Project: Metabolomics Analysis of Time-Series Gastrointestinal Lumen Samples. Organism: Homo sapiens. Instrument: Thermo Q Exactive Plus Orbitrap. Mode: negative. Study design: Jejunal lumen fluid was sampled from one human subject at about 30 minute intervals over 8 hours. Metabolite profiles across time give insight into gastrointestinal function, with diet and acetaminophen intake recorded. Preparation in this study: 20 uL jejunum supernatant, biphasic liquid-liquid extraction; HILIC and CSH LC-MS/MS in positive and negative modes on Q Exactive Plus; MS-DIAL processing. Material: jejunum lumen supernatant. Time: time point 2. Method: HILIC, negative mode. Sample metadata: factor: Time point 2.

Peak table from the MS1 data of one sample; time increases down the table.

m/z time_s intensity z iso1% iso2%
100.932 473 2.0e5 - - -
588.896 474 5.0e5 1 10 -
124.006 474 8.5e4 - - -
112.962 474 2.3e5 - - -
112.980 474 1.5e5 - - -
119.033 475 1.8e5 - - -
227.076 475 1.2e5 1 9 -
113.007 475 1.2e5 - - -
101.023 475 1.6e5 - - -
131.033 475 6.7e4 - - -
267.082 475 5.3e4 - - -
71.012 476 1.7e5 - - -
161.044 476 2.6e5 - - -
87.007 476 1.3e5 - - -
302.171 476 9.3e4 1 15 -
288.155 477 8.8e4 1 13 -
124.120 477 2.3e5 - - -
521.912 477 5.6e4 - - -
192.108 477 7.7e4 - - -
132.866 478 8.6e4 - - -
124.120 478 2.0e5 - - -
113.023 478 1.1e5 - - -
65.013 478 6.4e4 - - -
75.007 478 1.4e5 - - -
65.013 479 7.4e4 - - -
129.974 479 6.1e4 - - -
442.892 479 5.8e4 - - -
306.918 480 8.6e4 - - -
140.984 480 5.7e4 - - -
374.905 480 5.3e4 - - -
322.140 480 1.1e5 1 16 -
217.047 480 8.5e4 - - -
238.931 480 8.3e4 - - -
215.031 480 3.8e5 1 7 33
394.889 480 6.1e4 - - -
330.166 481 2.0e5 1 16 -
115.919 481 1.6e5 - - -
154.946 481 5.7e4 - - -
232.924 481 1.2e5 - - -
65.013 481 8.9e4 - - -
173.956 481 5.5e4 1 16 -
218.962 481 1.5e5 - - -
217.118 481 1.2e5 1 10 -
259.012 482 9.5e4 - - -
116.927 482 3.5e5 - - -
299.075 482 1.4e5 1 9 31
329.182 482 1.2e5 1 20 -
309.104 482 5.9e4 1 12 -
318.166 482 9.5e4 1 14 -
65.013 482 1.1e5 - - -
245.113 482 6.4e4 1 12 -
102.955 483 2.9e5 - - -
116.927 483 3.7e5 - - -
208.933 483 2.0e5 - - -
210.930 483 8.9e4 - - -
104.952 483 9.5e4 - - -
194.904 483 5.8e4 - - -
75.007 484 1.2e5 - - -
116.927 484 3.5e5 - - -
61.987 484 2.0e5 - - -
378.166 484 7.8e4 1 15 -
366.213 484 6.0e4 - - -
302.171 484 3.9e5 1 14 -
101.023 484 1.5e5 - - -
173.092 485 7.1e4 - - -
335.135 485 6.5e4 1 17 -
524.255 486 7.0e4 - - -
221.077 486 4.7e5 1 8 -
335.070 486 3.5e5 1 10 -
306.093 486 2.8e5 1 11 -
101.023 486 2.6e5 1 5 -
311.108 486 2.5e5 1 11 1
101.034 486 2.4e5 1 3 -
75.007 486 1.4e5 - - -
403.057 486 1.3e5 1 13 -
297.093 486 9.7e4 1 6 -
66.770 486 9.6e4 - - -
143.045 486 8.7e4 - - -
203.066 486 7.0e4 - - -
355.134 486 6.9e4 - - -
84.007 486 6.2e4 - - -
339.012 486 5.8e4 - - -
161.055 486 5.8e4 - - -
66.771 486 5.8e4 - - -
413.140 486 5.6e4 - - -
369.102 486 2.4e5 1 15 -
64.263 486 6.7e4 - - -
394.161 487 7.7e4 1 19 -
217.118 488 1.8e5 1 9 -
116.927 488 3.8e5 - - -
102.955 488 2.8e5 - - -
295.066 488 6.6e4 - - -
326.902 488 5.4e4 - - -
132.866 489 4.4e5 - - -
92.926 489 5.9e4 - - -
102.955 489 2.7e5 - - -
299.075 489 2.3e5 1 8 28
210.930 489 1.1e5 - - -
309.104 489 1.5e5 1 10 -
277.122 489 1.2e5 - - -
